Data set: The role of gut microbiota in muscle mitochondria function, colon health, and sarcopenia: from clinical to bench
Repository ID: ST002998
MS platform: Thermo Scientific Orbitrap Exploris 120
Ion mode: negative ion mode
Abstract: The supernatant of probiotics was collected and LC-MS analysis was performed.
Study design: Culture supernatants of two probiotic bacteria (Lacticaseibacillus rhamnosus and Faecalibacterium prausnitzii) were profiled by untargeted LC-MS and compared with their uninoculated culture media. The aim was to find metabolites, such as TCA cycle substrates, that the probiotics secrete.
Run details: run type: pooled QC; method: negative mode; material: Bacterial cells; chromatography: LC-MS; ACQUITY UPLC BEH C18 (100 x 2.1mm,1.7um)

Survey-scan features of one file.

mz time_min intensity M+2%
486.7 4.55 7.4e5 -
544.2 4.55 7.2e5 -
649.8 4.55 6.6e5 -
521.7 4.55 5.6e5 -
242.2 4.55 4.5e5 -
404.1 4.55 4.4e5 -
449.6 4.55 4.2e5 -
666.8 4.55 4.1e5 -
650.3 4.55 3.9e5 -
522.2 4.55 3.4e5 -
758.3 4.55 2.9e5 -
468.2 4.55 2.4e5 -
159.0 4.55 1.9e5 -
622.1 4.55 1.5e5 -
621.2 4.55 1.5e5 -
779.4 4.55 1.4e5 -
478.6 4.55 1.4e5 -
299.2 4.55 1.3e5 -
460.2 4.55 8.9e4 -
491.2 4.56 4.1e5 -
757.8 4.56 3.7e5 -
542.7 4.56 3.6e5 -
529.7 4.56 3.3e5 -
693.3 4.56 2.7e5 -
474.7 4.56 1.4e5 -
269.2 4.56 1.1e5 -
216.0 4.56 9.2e4 -
550.2 4.57 1.8e6 -
550.7 4.57 8.6e5 -
478.7 4.57 5.5e5 -
751.8 4.57 3.9e5 -
474.2 4.57 3.8e5 -
479.2 4.57 2.7e5 -
843.4 4.57 2.5e5 -
523.7 4.57 2.5e5 -
601.3 4.57 1.5e5 -
478.1 4.57 1.3e5 -
320.1 4.57 1.2e5 -
461.1 4.57 1.1e5 -
751.3 4.58 4.6e5 -
977.4 4.58 1.5e5 -
556.7 4.58 1.4e5 -
715.3 4.58 1.0e5 -
602.7 4.58 8.0e4 -
423.2 4.59 2.0e6 -
487.2 4.59 8.9e5 -
423.7 4.59 8.5e5 -
589.2 4.59 6.8e5 -
444.1 4.59 5.5e5 -
667.3 4.59 4.6e5 -
589.7 4.59 4.6e5 -
487.7 4.59 3.9e5 -
847.3 4.59 3.8e5 -
667.8 4.59 3.5e5 -
417.2 4.59 2.1e5 -
781.4 4.59 1.9e5 -
775.3 4.59 1.7e5 -
629.3 4.59 1.3e5 -
297.2 4.59 1.3e5 -
628.8 4.59 1.2e5 -
263.0 4.59 9.9e4 -
626.3 4.59 9.9e4 -
727.3 4.59 9.7e4 -
631.1 4.59 8.2e4 -
653.2 4.59 7.8e4 -
151.0 4.59 7.7e4 -
443.6 4.60 1.7e6 -
214.0 4.60 1.7e6 -
233.0 4.60 1.7e6 -
217.0 4.60 1.4e6 -
222.0 4.60 1.1e6 -
203.5 4.60 1.0e6 -
200.0 4.60 9.7e5 -
313.0 4.60 6.5e5 -
295.0 4.60 4.8e5 -
214.5 4.60 4.7e5 -
201.0 4.60 4.6e5 -
538.7 4.60 4.0e5 -
429.0 4.60 3.9e5 -
158.1 4.60 3.3e5 -
371.1 4.60 3.1e5 -
901.9 4.60 2.9e5 -
445.0 4.60 2.9e5 -
901.4 4.60 2.5e5 -
230.0 4.60 2.5e5 -
539.2 4.60 2.3e5 -
543.2 4.60 2.3e5 -
888.3 4.60 1.9e5 -
467.0 4.60 1.8e5 -
221.1 4.60 1.7e5 -
294.0 4.60 1.4e5 -
775.8 4.60 1.0e5 -
607.3 4.60 1.0e5 -
317.1 4.60 9.0e4 -
795.3 4.60 8.6e4 -
719.2 4.60 8.0e4 -
503.2 4.61 2.1e6 -
601.1 4.61 8.0e5 -
421.1 4.61 5.4e5 -
383.1 4.61 3.5e5 -
551.7 4.61 3.3e5 -
443.1 4.61 3.1e5 -
341.1 4.61 2.8e5 -
172.0 4.61 2.1e5 -
563.2 4.61 1.9e5 -
606.8 4.61 1.8e5 -
743.3 4.61 1.8e5 -
564.2 4.61 1.7e5 -
630.5 4.61 1.3e5 -
835.4 4.61 1.3e5 -
171.0 4.61 1.3e5 -
459.9 4.61 1.2e5 -
260.1 4.61 1.1e5 -
827.4 4.61 1.0e5 -
501.3 4.61 8.5e4 -
229.5 4.62 5.6e5 -
591.2 4.62 3.1e5 -
466.5 4.62 2.5e5 -
611.2 4.62 1.9e5 -
591.7 4.62 1.9e5 -
630.1 4.62 1.6e5 -
511.2 4.62 1.3e5 -
379.6 4.62 1.3e5 -
666.3 4.62 1.3e5 -
677.3 4.62 1.0e5 -
703.3 4.62 9.9e4 -
615.7 4.62 9.1e4 -
284.3 4.62 8.0e4 -
310.1 4.64 9.4e5 -
621.2 4.64 8.4e5 -
838.9 4.64 5.3e5 -
264.1 4.64 5.2e5 -
690.7 4.64 3.8e5 -
839.4 4.64 3.8e5 -
909.9 4.64 3.2e5 -
691.2 4.64 2.6e5 -
652.2 4.64 2.6e5 -
716.8 4.64 2.6e5 -
748.3 4.64 1.4e5 -
735.3 4.64 1.3e5 -
255.2 4.65 4.8e5 -
629.6 4.65 3.0e5 -
1007.9 4.65 2.8e5 -
1008.4 4.65 2.4e5 -
376.1 4.65 1.7e5 -
671.9 4.65 1.6e5 -
625.8 4.65 1.4e5 -
689.3 4.65 1.2e5 -
753.2 4.65 9.7e4 -
568.2 4.65 9.1e4 -
1016.9 4.66 6.3e5 -
1017.4 4.66 5.8e5 -
374.1 4.66 5.4e5 -
677.6 4.66 4.4e5 -
677.9 4.66 3.8e5 -
749.3 4.66 3.4e5 -
519.2 4.66 2.9e5 -
468.1 4.66 2.4e5 -
805.8 4.66 2.4e5 -
451.6 4.66 2.3e5 -
678.3 4.66 2.2e5 -
806.3 4.66 1.8e5 -
945.3 4.66 1.8e5 -
733.3 4.66 1.8e5 -
532.7 4.66 1.7e5 -
374.6 4.66 1.7e5 -
877.4 4.66 1.6e5 -
944.8 4.66 1.4e5 -
672.3 4.66 1.2e5 -
506.2 4.66 1.1e5 -
893.4 4.66 1.0e5 -
748.8 4.66 1.0e5 -
351.6 4.67 8.0e5 -
704.2 4.67 6.8e5 -
814.8 4.67 5.5e5 -
513.1 4.67 4.8e5 -
815.3 4.67 4.0e5 -
802.0 4.67 2.3e5 -
802.3 4.67 1.7e5 -
256.2 4.67 1.5e5 -
784.3 4.67 1.0e5 -
695.7 4.67 9.8e4 -
543.2 4.67 9.7e4 -
569.7 4.68 9.1e5 -
843.8 4.68 4.3e5 -
844.3 4.68 3.9e5 -
570.2 4.68 3.5e5 -
1048.4 4.68 2.2e5 -
489.6 4.68 2.0e5 -
665.2 4.68 2.0e5 -
1051.5 4.68 2.0e5 -
614.2 4.68 1.8e5 -
732.3 4.68 1.7e5 -
698.3 4.68 1.7e5 -
731.9 4.68 1.6e5 -
689.8 4.68 1.6e5 -
698.9 4.68 1.5e5 -
293.2 4.68 1.5e5 -
630.2 4.68 1.4e5 -
759.3 4.68 1.3e5 -
